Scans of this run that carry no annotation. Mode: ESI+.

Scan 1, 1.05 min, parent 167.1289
84.960; 1.000
102.970; 0.121
123.845; 0.052
125.071; 0.075
125.082; 0.201
150.055; 0.051

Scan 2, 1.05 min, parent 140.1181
54.947; 0.057
55.945; 0.075
57.935; 0.205
80.945; 0.156
84.044; 0.048
96.972; 0.069
98.984; 0.517
99.055; 0.048
111.968; 0.119
112.039; 0.676
112.967; 0.057
116.972; 1.000
117.945; 0.060
140.117; 0.063

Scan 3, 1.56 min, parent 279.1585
57.070; 0.032
70.065; 0.100
121.028; 0.036
149.023; 1.000
173.050; 0.054
201.046; 0.279
219.056; 0.381

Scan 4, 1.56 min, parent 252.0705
79.927; 0.036
80.945; 0.073
98.955; 0.117
116.966; 0.542
126.950; 0.089
144.961; 1.000
187.008; 0.250
229.054; 0.205
241.796; 0.037

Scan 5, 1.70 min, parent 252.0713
65.076; 0.034
80.945; 0.116
95.965; 0.038
98.956; 0.118
104.107; 0.053
107.146; 0.039
116.966; 0.711
118.940; 0.040
126.951; 0.136
144.961; 1.000
147.185; 0.037
187.008; 0.334
228.211; 0.047
229.054; 0.217

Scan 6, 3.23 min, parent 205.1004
118.067; 0.322
132.083; 0.111
142.067; 0.036
143.075; 0.047
144.083; 0.195
146.062; 0.867
159.094; 0.092
170.062; 0.058
188.073; 1.000

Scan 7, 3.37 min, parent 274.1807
72.082; 0.231
86.098; 0.688
115.088; 1.000
129.104; 0.053
132.104; 0.620
143.084; 0.818
157.099; 0.034
175.110; 0.033
203.142; 0.200
248.235; 0.030
274.179; 0.051

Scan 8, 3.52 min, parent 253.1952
58.066; 0.026
78.072; 0.026
81.071; 0.166
84.082; 0.049
95.086; 0.029
102.108; 0.030
109.103; 0.026
120.083; 0.043
123.119; 0.608
162.058; 0.054
166.995; 0.029
180.104; 0.368
193.986; 0.030
253.195; 1.000

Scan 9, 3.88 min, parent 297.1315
56.051; 0.594
61.012; 0.327
74.061; 0.046
91.056; 0.033
104.054; 1.000
120.083; 0.172
166.088; 0.114
249.127; 0.037
297.130; 0.051

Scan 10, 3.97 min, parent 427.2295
70.066; 0.058
86.098; 0.060
108.083; 0.058
120.083; 0.046
123.046; 0.145
138.093; 0.202
162.094; 0.037
168.104; 0.074
180.105; 1.000
290.142; 0.168
305.191; 0.035

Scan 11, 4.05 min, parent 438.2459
72.082; 0.323
91.056; 0.048
119.051; 0.200
120.083; 0.035
147.046; 1.000
203.121; 0.032
204.105; 0.581
221.131; 0.033
274.196; 0.035
275.179; 0.037
292.206; 0.289
438.246; 0.487

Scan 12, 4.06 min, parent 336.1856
72.082; 0.043
105.071; 0.083
107.051; 0.143
131.051; 0.124
133.067; 0.754
143.120; 0.036
145.067; 0.215
147.083; 0.064
171.083; 0.135
236.086; 0.036
237.094; 0.054
239.109; 0.031
265.126; 1.000
283.136; 0.067

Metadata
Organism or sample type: Mus musculus
Instrument: Q Exactive
Dataset: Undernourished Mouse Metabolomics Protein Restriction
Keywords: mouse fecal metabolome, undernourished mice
